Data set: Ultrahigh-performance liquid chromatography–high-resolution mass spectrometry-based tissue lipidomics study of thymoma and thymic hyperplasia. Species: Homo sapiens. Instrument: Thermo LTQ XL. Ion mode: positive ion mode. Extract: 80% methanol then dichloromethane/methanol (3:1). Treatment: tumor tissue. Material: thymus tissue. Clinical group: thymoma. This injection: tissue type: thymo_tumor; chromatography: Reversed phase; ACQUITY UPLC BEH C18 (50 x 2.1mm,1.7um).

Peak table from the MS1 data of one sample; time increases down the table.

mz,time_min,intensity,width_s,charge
258.041,5.14,1.1e4,10,-
265.196,5.14,1.1e4,10,-
209.097,5.14,1.1e4,7,-
278.997,5.14,9.6e3,11,-
760.583,5.14,9.2e3,10,-
301.126,5.14,9.2e3,15,-
1175.703,5.14,8.4e3,8,-
370.257,5.15,1.0e5,7,2
428.388,5.15,4.6e4,9,-
386.378,5.15,4.5e4,8,1
251.144,5.15,3.1e4,13,-
265.008,5.15,2.9e4,9,-
355.368,5.15,2.7e4,15,-
461.341,5.15,2.7e4,5,-
384.337,5.15,2.5e4,26,-
858.590,5.15,2.2e4,14,-
384.334,5.15,1.8e4,6,-
725.284,5.15,1.5e4,6,-
243.989,5.15,1.3e4,10,-
307.055,5.15,1.2e4,13,-
142.026,5.15,1.1e4,13,-
409.754,5.15,1.1e4,8,-
181.101,5.15,1.1e4,7,-
378.988,5.15,1.0e4,11,-
481.762,5.15,9.6e3,7,-
453.255,5.15,8.7e3,5,2
200.064,5.15,8.6e3,6,-
788.522,5.17,7.9e4,9,1
231.971,5.17,7.3e4,6,-
170.066,5.17,6.9e4,15,1
422.762,5.17,6.2e4,6,2
259.966,5.17,5.9e4,7,-
771.522,5.17,5.5e4,7,1
397.754,5.17,5.4e4,4,2
102.033,5.17,4.2e4,6,-
430.251,5.17,4.0e4,4,2
464.744,5.17,3.3e4,5,2
437.246,5.17,3.3e4,7,2
274.018,5.17,3.2e4,9,-
503.748,5.17,2.8e4,5,-
200.060,5.17,2.6e4,8,-
409.017,5.17,2.4e4,11,-
505.759,5.17,2.4e4,6,2
223.149,5.17,2.2e4,17,-
451.243,5.17,2.2e4,6,2
190.106,5.17,2.1e4,14,-
480.752,5.17,1.9e4,5,2
478.740,5.17,1.7e4,5,2
766.044,5.17,1.6e4,5,2
836.537,5.17,1.5e4,10,-
966.358,5.17,1.5e4,25,-
191.086,5.17,1.4e4,11,-
756.602,5.17,1.4e4,4,-
429.494,5.17,1.4e4,18,-
808.024,5.17,1.3e4,4,-
194.060,5.17,1.3e4,11,-
708.553,5.17,1.2e4,13,-
431.351,5.17,1.2e4,5,-
429.258,5.17,1.2e4,7,-
824.033,5.17,1.0e4,10,-
389.765,5.17,9.9e3,5,-
287.961,5.17,9.0e3,12,-
753.038,5.17,8.8e3,6,-
241.592,5.17,8.5e3,19,-
741.035,5.18,2.3e4,6,2
489.751,5.18,2.2e4,6,2
384.747,5.18,1.7e4,7,-
833.533,5.18,1.7e4,8,-
414.773,5.18,1.5e4,5,-
775.528,5.18,1.5e4,5,-
922.536,5.18,1.4e4,7,-
487.039,5.18,1.4e4,11,-
151.035,5.18,1.4e4,28,-
1193.827,5.18,1.1e4,7,1
367.336,5.18,1.0e4,9,-
402.373,5.18,9.9e3,13,-
886.499,5.18,8.9e3,13,-
781.536,5.18,8.6e3,5,-
759.563,5.20,7.1e4,20,1
198.184,5.20,3.9e4,9,-
861.546,5.20,2.7e4,4,2
283.019,5.20,2.7e4,11,-
807.610,5.20,2.5e4,6,-
698.555,5.20,2.2e4,6,-
850.535,5.20,1.9e4,6,2
720.538,5.20,1.9e4,7,-
800.538,5.20,1.8e4,5,-
416.364,5.20,1.8e4,7,-
883.531,5.20,1.5e4,7,2
876.046,5.20,1.5e4,7,-
912.515,5.20,1.5e4,12,-
834.525,5.20,1.5e4,9,1
429.392,5.20,1.5e4,10,-
811.531,5.20,1.4e4,6,2
356.352,5.20,1.3e4,33,-
872.522,5.20,1.2e4,8,1
1143.812,5.20,1.2e4,9,2
817.044,5.20,1.1e4,4,-
1180.316,5.20,1.1e4,6,2
858.532,5.20,1.0e4,8,-
221.060,5.20,9.8e3,14,-
991.529,5.20,9.3e3,8,-
434.360,5.20,9.1e3,12,-
198.265,5.20,8.9e3,5,-
356.941,5.20,8.5e3,16,-
807.599,5.21,3.8e4,17,-
434.323,5.21,2.5e4,16,-
200.056,5.21,2.4e4,10,-
837.041,5.21,2.2e4,6,-
962.530,5.21,1.6e4,9,-
201.645,5.21,1.6e4,13,-
844.525,5.21,1.5e4,8,1
189.097,5.21,1.4e4,14,-
273.494,5.21,1.4e4,20,-
338.329,5.21,1.3e4,12,-
1192.318,5.21,1.2e4,4,-
205.075,5.21,1.2e4,11,-
800.037,5.21,1.1e4,9,1
826.544,5.21,1.1e4,5,-
1155.817,5.21,1.1e4,6,-
1118.808,5.21,9.3e3,5,-
765.550,5.21,9.2e3,13,-
404.388,5.21,8.4e3,8,-
827.662,5.23,2.5e4,26,1
1131.307,5.23,1.2e4,10,2
940.507,5.23,1.2e4,9,-
384.935,5.23,1.2e4,17,-
1194.312,5.23,1.1e4,7,2
1168.823,5.23,1.1e4,8,2
201.896,5.23,9.4e3,9,-
429.366,5.23,8.5e3,19,-
828.550,5.24,3.9e4,10,1
360.324,5.24,2.7e4,15,-
806.623,5.24,2.7e4,13,1
806.641,5.24,2.0e4,10,1
336.326,5.24,1.8e4,26,-
756.503,5.24,1.7e4,26,-
990.524,5.24,1.6e4,9,-
756.510,5.24,1.4e4,10,-
807.644,5.24,1.4e4,13,-
738.590,5.24,1.2e4,7,-
806.435,5.24,1.1e4,5,-
837.544,5.24,1.1e4,5,-
160.181,5.24,9.1e3,9,-
913.518,5.24,9.1e3,7,-
746.511,5.24,8.5e3,14,-
814.592,5.24,8.5e3,12,-
806.603,5.26,5.7e4,12,-
806.615,5.26,4.8e4,6,-
807.541,5.26,2.8e4,16,-
806.514,5.26,1.9e4,11,-
818.566,5.26,1.4e4,9,1
172.076,5.26,1.0e4,8,-
834.603,5.26,9.6e3,6,-
584.561,5.27,3.8e4,9,1
738.506,5.27,3.6e4,9,1
757.582,5.27,2.0e4,23,-
428.337,5.27,1.1e4,31,-
189.141,5.27,1.0e4,24,-
736.585,5.30,8.4e4,9,1
756.521,5.30,4.4e4,14,1
840.573,5.30,4.4e4,10,-
756.590,5.30,4.3e4,13,1
756.527,5.30,4.2e4,18,1
778.535,5.30,3.8e4,11,1
807.613,5.30,2.3e4,14,-
384.360,5.30,2.1e4,21,-
756.492,5.30,1.8e4,17,-
756.621,5.30,1.8e4,16,-
756.633,5.30,1.7e4,8,-
840.607,5.30,1.4e4,7,1
778.595,5.30,1.3e4,15,-
806.480,5.30,1.2e4,7,-
730.506,5.30,1.2e4,13,-
711.541,5.32,1.9e4,9,1
756.609,5.32,1.6e4,14,1
757.521,5.32,1.6e4,10,1
780.592,5.32,1.3e4,13,-
689.515,5.32,1.1e4,7,-
689.505,5.32,8.9e3,11,-
790.575,5.33,2.8e4,10,-
120.044,5.33,8.8e3,11,-
828.610,5.35,2.1e4,10,1
841.577,5.35,1.9e4,9,-
756.481,5.35,1.1e4,10,-
775.567,5.35,9.8e3,15,-
676.680,5.35,9.5e3,7,-
735.573,5.37,3.0e4,18,-
816.574,5.37,3.0e4,14,1
721.585,5.37,2.3e4,9,1
756.602,5.37,1.9e4,12,-
712.528,5.37,1.2e4,10,-
430.375,5.37,1.1e4,36,-
827.508,5.37,1.1e4,9,-
677.545,5.37,8.8e3,10,-
738.542,5.38,1.2e4,14,1
762.601,5.38,1.1e4,15,1
782.528,5.40,1.9e4,4,-
200.061,5.40,1.5e4,3,-
787.593,5.40,1.3e4,8,-
814.572,5.41,1.1e4,12,1
1126.317,5.43,8.9e3,9,-
429.497,5.44,1.1e4,7,-
966.523,5.46,1.9e4,10,1
938.530,5.46,1.8e4,7,-
200.054,5.46,1.7e4,5,-
820.524,5.46,1.3e4,9,1
786.577,5.46,1.2e4,10,-
814.538,5.46,9.7e3,10,-
810.599,5.47,1.0e5,14,1
804.551,5.47,6.4e4,11,1
756.533,5.47,2.8e4,6,-
198.180,5.47,2.5e4,6,-
195.645,5.47,1.8e4,13,-
1139.327,5.47,1.1e4,5,-
800.208,5.47,9.8e3,5,-
785.577,5.50,9.9e4,12,-
882.599,5.50,5.8e4,12,1
783.552,5.50,4.0e4,15,1
782.624,5.50,2.8e4,8,1
664.527,5.52,5.9e4,11,1
200.056,5.52,1.9e4,12,-
599.459,5.52,1.6e4,9,1
782.691,5.52,1.2e4,13,1
788.556,5.52,1.1e4,10,1
715.575,5.53,6.7e4,13,1
852.558,5.53,2.7e4,12,1
756.622,5.53,9.1e3,15,-
782.434,5.53,8.8e3,14,-
753.590,5.55,1.8e4,11,1
832.625,5.55,1.7e4,7,-
338.333,5.55,1.2e4,8,-
273.254,5.55,1.2e4,36,-
816.589,5.56,8.6e4,9,1
832.547,5.56,9.7e3,13,-
714.506,5.56,9.0e3,17,1
810.526,5.58,1.1e4,21,-
699.543,5.59,5.3e4,10,1
859.603,5.59,1.8e4,10,-
928.588,5.59,1.1e4,8,1
132.102,5.61,9.6e4,93,-
760.585,5.61,3.3e4,12,1
788.542,5.61,1.1e4,9,1
324.217,5.61,1.0e4,21,-
675.676,5.61,9.1e3,17,-
636.495,5.61,8.9e3,10,-
566.549,5.61,8.6e3,13,-
714.543,5.62,3.7e4,11,1
690.544,5.62,3.4e4,15,1
624.417,5.62,2.8e4,9,1
111.091,5.62,2.3e4,19,-
116.143,5.64,4.7e4,36,-
104.107,5.64,3.1e4,26,-
436.341,5.64,2.9e4,32,-
113.107,5.64,2.8e4,27,-
652.448,5.64,2.5e4,8,1
130.159,5.64,2.3e4,14,-
198.179,5.64,1.9e4,6,-
174.160,5.66,9.1e4,41,1
171.149,5.66,7.1e4,42,-
103.123,5.66,3.7e4,22,-
125.107,5.66,2.3e4,33,-
200.052,5.66,1.1e4,4,-
742.540,5.66,8.7e3,10,-
740.559,5.67,1.0e5,9,1
756.526,5.67,1.3e4,10,-
384.371,5.67,8.7e3,26,-
878.575,5.69,9.0e4,11,1
829.677,5.69,1.0e4,25,-
776.557,5.70,1.0e4,9,1
782.525,5.70,8.8e3,16,-
228.196,5.72,3.1e4,50,-
115.123,5.72,1.5e4,31,-
631.496,5.75,5.5e4,8,1
586.438,5.75,5.0e4,9,1
274.274,5.75,3.5e4,40,-
238.144,5.75,2.9e4,33,-
1192.802,5.75,1.8e4,9,1
603.464,5.75,1.7e4,8,1
452.361,5.75,1.7e4,8,1
384.365,5.75,1.0e4,12,-
760.512,5.76,1.1e4,14,1
151.035,5.76,8.8e3,11,-
772.527,5.78,3.4e4,10,-
805.620,5.78,1.2e4,7,-
485.359,5.78,1.0e4,9,-
744.526,5.78,9.6e3,12,-
842.588,5.80,1.9e4,12,1
501.333,5.80,8.4e3,10,-
740.523,5.81,8.6e4,12,-
338.331,5.81,1.2e4,5,-
463.377,5.81,9.6e3,10,-
572.487,5.84,1.0e4,8,-
808.655,5.84,9.8e3,13,-
741.526,5.86,2.9e4,11,-
544.456,5.86,1.9e4,8,1
384.337,5.86,1.8e4,11,-
844.522,5.86,8.6e3,10,-
828.549,5.87,3.3e4,10,1
722.569,5.87,2.0e4,12,1
200.057,5.87,1.7e4,17,-
201.645,5.87,1.6e4,13,2
1199.770,5.87,9.2e3,9,-
990.524,5.87,8.4e3,7,-
537.170,5.89,1.0e4,11,-
777.613,5.89,8.8e3,8,-
764.559,5.90,9.6e4,12,1
132.760,5.90,5.0e4,6,-
132.871,5.90,3.3e4,6,-
790.539,5.90,2.5e4,11,1
806.630,5.90,2.3e4,6,1
806.643,5.90,2.2e4,11,-
427.389,5.90,1.8e4,15,-
806.428,5.90,1.1e4,6,-
356.316,5.90,1.1e4,93,-
806.458,5.90,1.1e4,13,1
922.538,5.90,8.5e3,8,-
806.514,5.92,2.0e4,14,1
806.497,5.92,1.9e4,13,-
820.584,5.92,1.7e4,11,-
806.674,5.92,1.4e4,10,-
768.577,5.92,1.2e4,19,-
745.578,5.92,1.0e4,6,-
806.449,5.92,1.0e4,12,-
807.601,5.93,4.3e4,13,-
807.543,5.93,3.7e4,6,-
832.553,5.93,2.3e4,9,-
457.436,5.93,2.0e4,22,-
806.648,5.93,1.7e4,10,1
806.657,5.93,1.5e4,8,1
806.463,5.93,1.3e4,6,1
452.384,5.93,1.1e4,24,-
854.566,5.93,1.0e4,16,1
370.355,5.93,8.4e3,6,-
716.558,5.95,4.4e4,34,1
722.511,5.95,1.8e4,7,1
691.575,5.95,1.8e4,6,1
384.336,5.95,1.5e4,12,-
786.527,5.95,1.4e4,17,-
1198.831,5.95,1.3e4,9,-
1024.677,5.95,1.3e4,11,1
806.471,5.95,1.1e4,9,1
242.175,5.95,9.8e3,40,-
778.574,5.96,3.1e4,7,1
746.511,5.96,1.6e4,8,1
708.511,5.96,1.2e4,11,-
680.480,5.96,1.2e4,12,-
816.574,5.96,1.1e4,8,1
800.218,5.96,9.1e3,14,-
693.544,5.96,8.6e3,8,-
876.558,5.98,6.1e4,18,1
244.191,5.98,1.0e4,14,-
779.606,5.98,9.5e3,9,-
443.395,5.98,9.3e3,32,-
736.585,6.00,3.0e4,8,1
828.610,6.00,1.0e4,6,-
786.601,6.00,1.0e4,13,1
318.300,6.00,9.9e3,38,-
842.605,6.00,9.0e3,9,-
742.574,6.01,6.1e4,9,1
818.605,6.01,1.5e4,8,1
884.614,6.01,1.4e4,18,-
230.175,6.01,1.1e4,7,-
338.335,6.04,9.9e3,8,-
429.397,6.04,9.7e3,11,-
841.524,6.06,1.4e4,9,-
804.590,6.06,1.2e4,9,1
750.563,6.07,1.6e4,10,1
767.687,6.07,1.5e4,22,-
705.640,6.07,8.5e3,4,-
890.573,6.09,1.6e4,6,-
702.575,6.09,1.4e4,11,-
704.549,6.10,1.0e5,11,1
722.546,6.10,4.4e4,11,2
703.460,6.10,4.3e4,13,3
703.764,6.10,3.4e4,12,-
704.458,6.10,2.3e4,11,-
703.258,6.10,1.8e4,11,1
703.889,6.10,1.8e4,8,3
1066.348,6.10,1.6e4,9,-
703.983,6.10,1.5e4,7,3
703.972,6.10,1.5e4,11,-
703.873,6.10,1.5e4,5,3
703.271,6.10,1.3e4,12,-
703.166,6.10,1.2e4,12,-
703.177,6.10,8.7e3,7,-
773.537,6.12,7.5e4,13,-
703.660,6.12,7.4e4,13,-
371.264,6.12,2.4e4,13,2
703.904,6.12,2.0e4,10,2
715.058,6.12,1.6e4,8,-
704.801,6.12,1.4e4,7,-
703.242,6.12,1.4e4,9,1
703.921,6.12,1.2e4,6,2
704.108,6.12,1.1e4,7,3
704.050,6.12,1.0e4,11,-
703.147,6.12,9.0e3,10,-
704.613,6.13,8.6e4,8,-
703.491,6.13,6.2e4,5,1
703.645,6.13,6.0e4,17,-
